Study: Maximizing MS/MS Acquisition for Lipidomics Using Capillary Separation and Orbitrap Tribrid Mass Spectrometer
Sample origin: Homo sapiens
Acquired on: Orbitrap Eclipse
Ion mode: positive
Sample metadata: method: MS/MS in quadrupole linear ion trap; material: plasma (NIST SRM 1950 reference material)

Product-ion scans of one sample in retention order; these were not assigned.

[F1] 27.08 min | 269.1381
42.913 | 94
54.925 | 513
55.940 | 160
56.984 | 522
68.936 | 81
69.934 | 53
71.001 | 423
82.093 | 45
82.978 | 128
83.994 | 60
85.060 | 101
88.004 | 166
94.994 | 44
96.057 | 53
97.026 | 57
98.019 | 44
99.008 | 999
99.980 | 529
103.022 | 92
107.138 | 55
110.049 | 74
111.013 | 55
121.098 | 95
124.985 | 60
139.044 | 66
142.927 | 51
148.956 | 63
154.056 | 76
155.059 | 54
157.852 | 90
159.973 | 47
193.146 | 45
195.992 | 45
200.175 | 77
227.958 | 78
229.140 | 51

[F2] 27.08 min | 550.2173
149.038 | 34
167.840 | 33
221.119 | 72
222.078 | 101
223.007 | 83
224.040 | 30
225.080 | 33
227.022 | 70
239.096 | 127
240.072 | 122
241.017 | 64
298.169 | 49
299.114 | 38
300.082 | 40
300.981 | 54
328.100 | 33
356.383 | 50
356.917 | 93
371.860 | 30
384.126 | 127
384.857 | 467
426.767 | 274
439.132 | 51
440.167 | 209
441.263 | 475
468.840 | 125
496.314 | 279
497.317 | 999
510.911 | 30

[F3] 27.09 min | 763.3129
79.009 | 40
81.030 | 49
85.067 | 52
86.097 | 43
91.088 | 32
93.044 | 38
95.085 | 49
105.092 | 42
109.132 | 31
119.095 | 35
121.048 | 37
125.057 | 32
133.170 | 37
147.020 | 49
184.053 | 999
185.087 | 303
186.066 | 273
187.057 | 84
280.341 | 57
287.328 | 95
361.198 | 116
378.309 | 132
387.337 | 589
404.272 | 59
495.263 | 38
551.353 | 41
607.378 | 81
623.539 | 118
663.414 | 35
705.570 | 73
747.233 | 34

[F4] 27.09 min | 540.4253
81.070 | 39
89.056 | 33
102.033 | 52
123.070 | 193
133.108 | 79
143.119 | 32
184.235 | 35
240.872 | 32
266.232 | 42
283.216 | 107
284.084 | 48
300.134 | 43
301.925 | 55
335.192 | 46
340.302 | 999
419.005 | 67
487.537 | 68
505.289 | 46
522.492 | 87
540.428 | 764

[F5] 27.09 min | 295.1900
56.937 | 106
58.977 | 55
73.043 | 226
74.052 | 82
86.973 | 103
91.019 | 202
92.094 | 135
225.100 | 421
226.041 | 999
226.977 | 74
227.910 | 170

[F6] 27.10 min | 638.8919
66.999 | 307
68.997 | 239
71.049 | 643
72.031 | 275
109.003 | 235
111.123 | 395
337.334 | 271
358.734 | 460
359.864 | 660
374.658 | 237
386.089 | 413
386.926 | 591
403.334 | 459
414.995 | 275
416.679 | 407
431.151 | 467
444.461 | 286
444.821 | 814
456.531 | 319
471.772 | 831
472.689 | 561
487.001 | 305
487.886 | 900
498.886 | 277
501.333 | 403
502.022 | 362
503.175 | 261
513.956 | 392
514.836 | 999
515.239 | 264
527.718 | 545
534.931 | 314
540.893 | 361
565.921 | 234
622.842 | 358
623.213 | 323

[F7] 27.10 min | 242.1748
56.037 | 268
56.940 | 999
57.957 | 245
70.967 | 517
74.025 | 247
83.992 | 261
84.946 | 392
86.001 | 314
88.022 | 631
95.973 | 183
109.017 | 362
113.943 | 249
122.122 | 215
128.142 | 170
135.951 | 255
140.065 | 336
141.021 | 342
143.069 | 216
151.044 | 260
158.108 | 470
159.802 | 155
163.879 | 231
164.913 | 253
167.002 | 204
169.134 | 210
182.173 | 348
185.930 | 188
195.857 | 172
197.004 | 268
200.124 | 388
214.007 | 352
223.784 | 153
224.218 | 823
225.235 | 212
226.275 | 170
233.950 | 319

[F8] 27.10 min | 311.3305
56.976 | 774
58.048 | 123
68.948 | 124
70.007 | 109
72.973 | 322
81.074 | 76
83.030 | 167
87.890 | 105
91.009 | 281
92.110 | 85
95.077 | 72
97.122 | 112
101.132 | 107
109.131 | 127
121.082 | 146
123.033 | 209
137.146 | 108
150.133 | 82
152.985 | 137
160.999 | 138
163.075 | 78
165.033 | 271
183.091 | 79
211.218 | 96
220.966 | 655
222.016 | 972
225.042 | 176
225.950 | 604
231.203 | 161
239.136 | 441
240.041 | 999
241.993 | 104
249.191 | 518
266.952 | 115
267.298 | 300
277.010 | 160

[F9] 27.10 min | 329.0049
69.002 | 76
70.978 | 35
80.980 | 67
88.061 | 40
91.027 | 999
99.043 | 310
100.954 | 35
102.025 | 35
108.991 | 49
119.124 | 45
123.148 | 63
126.970 | 34
130.121 | 31
137.152 | 31
148.941 | 318
166.136 | 41
166.955 | 37
178.026 | 59
181.135 | 41
189.105 | 69
196.979 | 38
201.041 | 46
205.209 | 71
220.992 | 88
222.985 | 204
224.915 | 54
227.155 | 98
234.853 | 31
239.127 | 121
241.040 | 151
249.151 | 78
267.169 | 36
277.259 | 40
284.884 | 44
295.244 | 91

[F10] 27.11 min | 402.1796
56.928 | 52
72.977 | 177
74.011 | 49
81.032 | 53
91.021 | 102
92.129 | 35
99.041 | 748
99.942 | 273
109.049 | 36
128.951 | 134
138.929 | 43
148.952 | 241
150.076 | 154
157.024 | 105
167.019 | 242
167.966 | 164
171.071 | 292
184.995 | 159
221.104 | 416
222.061 | 481
225.087 | 999
226.036 | 913
227.153 | 94
228.092 | 110
239.095 | 490
239.946 | 698
284.081 | 38
291.102 | 38
295.070 | 213
296.055 | 939
298.871 | 45
299.254 | 137
300.097 | 303
313.071 | 129
314.213 | 313
385.267 | 38

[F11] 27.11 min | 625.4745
69.075 | 42
71.058 | 75
73.030 | 52
80.990 | 57
83.094 | 112
93.017 | 50
95.078 | 97
97.070 | 84
109.066 | 62
111.104 | 58
121.087 | 42
131.128 | 76
148.978 | 148
150.029 | 68
167.027 | 196
221.027 | 431
222.045 | 270
225.091 | 460
226.079 | 231
227.018 | 65
239.025 | 676
240.104 | 327
295.109 | 321
296.024 | 307
298.980 | 206
299.353 | 84
299.942 | 161
313.166 | 70
314.025 | 83
339.279 | 125
369.046 | 136
370.182 | 249
457.240 | 47
485.359 | 65
513.362 | 912
569.417 | 999

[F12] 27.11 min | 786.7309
87.082 | 221
104.994 | 38
184.001 | 999
502.412 | 43
506.435 | 43
524.433 | 95
603.620 | 47

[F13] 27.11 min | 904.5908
80.924 | 88
83.067 | 148
85.937 | 75
91.068 | 114
104.063 | 95
106.987 | 85
112.951 | 80
184.040 | 398
185.053 | 75
220.201 | 90
220.875 | 93
267.179 | 77
270.199 | 73
306.027 | 146
313.373 | 77
321.328 | 102
341.198 | 375
341.827 | 121
395.194 | 122
445.206 | 76
449.027 | 123
469.083 | 73
499.264 | 91
501.034 | 178
536.284 | 82
540.978 | 79
574.212 | 75
576.398 | 101
625.301 | 110
627.601 | 999
628.023 | 115
633.613 | 133
686.625 | 76
701.680 | 87
760.196 | 168
760.909 | 92

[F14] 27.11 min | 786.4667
86.882 | 234
87.961 | 104
183.946 | 999

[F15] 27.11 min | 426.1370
59.015 | 33
70.975 | 97
85.955 | 33
87.099 | 41
94.990 | 33
101.116 | 88
228.971 | 999
246.834 | 40
271.010 | 483
288.979 | 62
310.323 | 49
345.163 | 31
348.816 | 71
349.163 | 124
355.699 | 520
357.849 | 31
379.113 | 44
383.984 | 32
401.665 | 39
408.387 | 82
408.895 | 31

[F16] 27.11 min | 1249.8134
147.074 | 106
250.245 | 37
262.328 | 999
274.083 | 146
354.151 | 51
459.206 | 40
482.158 | 50
502.378 | 83
504.317 | 89
506.234 | 48
507.748 | 31
529.177 | 34
545.861 | 58
570.481 | 30
586.644 | 135
587.844 | 53
598.687 | 67
599.146 | 33
600.380 | 38
601.339 | 48
613.566 | 37
615.740 | 37
616.684 | 311
626.898 | 59
646.953 | 64
704.023 | 42
749.546 | 36
750.148 | 50
759.547 | 65
778.733 | 78
787.276 | 59
798.014 | 31
842.170 | 48
907.367 | 65
959.460 | 46
1207.399 | 30

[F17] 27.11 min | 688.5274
70.988 | 68
73.028 | 54
80.895 | 95
82.933 | 80
95.088 | 100
96.921 | 135
109.087 | 129
135.165 | 71
184.135 | 316
219.004 | 54
279.319 | 112
286.144 | 57
297.176 | 84
299.199 | 318
311.179 | 784
313.253 | 219
325.378 | 999
339.267 | 637
343.026 | 89
350.111 | 139
364.315 | 294
377.993 | 82
378.385 | 53
379.259 | 70
390.227 | 78
397.175 | 58
426.660 | 89
430.947 | 52
438.345 | 53
483.402 | 55
505.486 | 101
524.348 | 68
525.437 | 175
547.475 | 141
573.422 | 67
576.170 | 72

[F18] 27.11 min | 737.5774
74.103 | 79
86.064 | 48
146.888 | 36
184.010 | 999
185.129 | 135
186.101 | 115
495.134 | 35
496.319 | 105
551.276 | 48
552.318 | 158
591.587 | 32
608.441 | 132
613.645 | 76
664.414 | 54

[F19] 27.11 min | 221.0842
57.051 | 75
73.094 | 162
74.083 | 32
75.019 | 81
91.001 | 174
92.951 | 79
121.033 | 46
135.101 | 43
148.900 | 999
162.994 | 37
177.060 | 49
181.042 | 31
209.042 | 96

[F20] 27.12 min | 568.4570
81.095 | 63
95.110 | 34
102.109 | 44
123.131 | 262
184.052 | 201
265.253 | 35
285.252 | 39
311.276 | 62
368.358 | 999
435.965 | 42
455.197 | 34
497.236 | 56
509.099 | 30
550.498 | 95

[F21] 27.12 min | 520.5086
104.083 | 430
184.087 | 999
252.275 | 35
264.217 | 380
282.220 | 56
502.492 | 125

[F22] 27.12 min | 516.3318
84.981 | 51
88.036 | 89
102.135 | 999
119.118 | 159
127.104 | 121
135.116 | 50
159.043 | 43
165.068 | 59
198.909 | 33
228.069 | 71
239.266 | 49
243.229 | 39
247.188 | 37
271.095 | 31
316.956 | 34
326.957 | 117
327.393 | 117
335.123 | 46
341.129 | 36
355.370 | 355
369.369 | 56
397.728 | 48
404.099 | 144
415.316 | 61
443.661 | 51
455.838 | 54
460.563 | 48
498.274 | 51

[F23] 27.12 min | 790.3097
104.069 | 45
120.902 | 72
146.903 | 37
164.029 | 63
184.080 | 999
185.031 | 274
186.134 | 311
187.084 | 95
314.029 | 98
315.300 | 494
586.533 | 33
608.538 | 95
628.498 | 62
650.594 | 277
732.518 | 250
748.640 | 44
774.359 | 275

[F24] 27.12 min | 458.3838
57.072 | 61
60.035 | 66
82.999 | 81
85.043 | 49
88.093 | 148
88.964 | 76
95.052 | 33
109.062 | 174
110.978 | 45
121.093 | 83
122.884 | 56
127.072 | 999
133.144 | 35
141.174 | 40
153.080 | 155
163.034 | 84
173.096 | 61
180.926 | 369
185.038 | 139
194.015 | 41
199.043 | 277
203.055 | 345
246.798 | 32
252.920 | 41
308.354 | 615
309.005 | 56
311.020 | 72
315.015 | 65
315.351 | 81
381.126 | 30
402.159 | 82
402.475 | 94
408.172 | 35
413.264 | 34
440.347 | 73
444.820 | 34

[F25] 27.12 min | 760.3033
183.927 | 999
185.998 | 36
314.385 | 78
496.391 | 36

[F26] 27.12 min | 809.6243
147.043 | 93
184.077 | 999
185.001 | 61
604.604 | 60
626.621 | 202
750.568 | 105

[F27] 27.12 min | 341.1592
55.055 | 134
56.944 | 100
69.023 | 34
73.005 | 999
81.030 | 50
91.031 | 913
95.020 | 43
99.075 | 768
109.057 | 41
123.085 | 34
269.248 | 34
285.210 | 40
323.215 | 57
324.949 | 388

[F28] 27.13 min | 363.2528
56.987 | 312
149.014 | 999
251.055 | 172
306.962 | 32
307.283 | 56
363.250 | 140

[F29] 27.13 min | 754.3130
184.029 | 999
185.055 | 289
186.099 | 119
570.533 | 116

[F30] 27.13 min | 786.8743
183.124 | 92
183.854 | 999
502.423 | 41
506.439 | 39
524.441 | 84
603.573 | 40

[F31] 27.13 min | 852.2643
72.993 | 230
74.954 | 104
86.074 | 113
91.006 | 142
184.052 | 999
184.955 | 167
186.148 | 69
223.077 | 147
225.051 | 193
226.999 | 67
285.072 | 198
286.084 | 156
287.014 | 211
287.965 | 97
299.064 | 251
299.815 | 175
300.970 | 244
314.195 | 96
314.917 | 73
342.239 | 168
342.990 | 92
355.054 | 410
355.991 | 530
357.054 | 839
358.128 | 188
358.942 | 491
359.321 | 111
359.923 | 338
360.924 | 397
361.256 | 117
363.049 | 174
373.273 | 209
374.912 | 118
431.051 | 298
432.019 | 97
669.777 | 210

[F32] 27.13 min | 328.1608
56.986 | 118
69.028 | 87
72.963 | 133
80.986 | 39
90.996 | 77
95.107 | 79
97.123 | 38
99.079 | 223
102.137 | 30
142.024 | 31
148.956 | 45
153.027 | 175
154.094 | 106
202.117 | 34
203.111 | 30
221.083 | 961
224.822 | 149
225.139 | 246
228.924 | 42
230.107 | 72
233.062 | 73
234.003 | 240
239.067 | 999
250.962 | 79
252.064 | 65
310.030 | 47

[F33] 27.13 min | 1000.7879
86.035 | 31
103.908 | 91
123.001 | 47
133.092 | 56
184.002 | 65
192.911 | 59
200.977 | 73
209.110 | 35
295.193 | 164
311.320 | 48
323.996 | 69
329.154 | 52
364.252 | 77
365.071 | 53
365.854 | 64
383.155 | 43
394.400 | 60
403.172 | 61
423.330 | 60
439.212 | 171
441.278 | 32
495.294 | 999
511.189 | 39
511.675 | 68
551.208 | 488
551.541 | 169
572.792 | 95
607.487 | 110
639.347 | 111
654.653 | 40
685.364 | 54
686.355 | 106
759.810 | 54
787.675 | 32
834.444 | 65
940.719 | 34

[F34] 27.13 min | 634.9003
66.891 | 114
69.095 | 68
81.062 | 159
83.119 | 78
93.046 | 54
95.043 | 266
109.054 | 86
121.151 | 105
123.090 | 81
133.132 | 61
135.104 | 72
149.155 | 82
161.110 | 67
163.046 | 55
239.133 | 75
243.142 | 96
261.252 | 98
263.278 | 74
317.315 | 52
335.311 | 517
337.362 | 999
339.354 | 705
356.936 | 92
384.819 | 188
398.775 | 146
399.760 | 120
426.727 | 181
440.817 | 92
441.972 | 74
468.847 | 226
483.853 | 99
510.949 | 240
525.886 | 100
552.951 | 252
599.536 | 573
617.536 | 135

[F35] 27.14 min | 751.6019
66.965 | 62
68.975 | 50
80.953 | 105
88.070 | 228
91.041 | 62
93.035 | 56
95.062 | 91
107.071 | 54
109.143 | 44
121.032 | 59
123.028 | 67
129.008 | 62
131.064 | 56
146.963 | 237
148.055 | 54
184.081 | 999
184.928 | 54
186.026 | 59
204.188 | 50
359.275 | 56
360.219 | 88
361.180 | 222
362.298 | 299
364.191 | 56
365.285 | 64
387.293 | 177
388.287 | 189
390.325 | 190
391.256 | 94
552.311 | 51
568.493 | 149
605.601 | 108
610.613 | 88
626.551 | 68
627.583 | 333
692.506 | 61

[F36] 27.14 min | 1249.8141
121.158 | 57
251.257 | 154
262.180 | 999
263.278 | 473
264.285 | 107
281.056 | 86
302.824 | 59
355.343 | 72
476.113 | 59
493.850 | 84
502.436 | 132
523.081 | 93
533.446 | 54
562.222 | 60
578.531 | 55
588.869 | 397
590.566 | 55
598.765 | 103
599.654 | 191
617.667 | 170
618.527 | 81
625.494 | 64
647.330 | 67
647.940 | 69
649.344 | 65
662.211 | 56
703.092 | 66
722.970 | 91
759.522 | 60
779.569 | 80
842.998 | 64
865.182 | 57
941.659 | 69
984.272 | 54
1047.258 | 67
1147.366 | 83

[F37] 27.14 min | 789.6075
184.104 | 999
185.023 | 390
186.064 | 272
187.061 | 37

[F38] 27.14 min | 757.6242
183.860 | 999
496.401 | 30

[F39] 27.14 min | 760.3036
183.982 | 999
184.940 | 500

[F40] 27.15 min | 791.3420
86.070 | 53
184.015 | 999
314.356 | 335
315.354 | 598
651.552 | 119
733.510 | 34
775.352 | 213
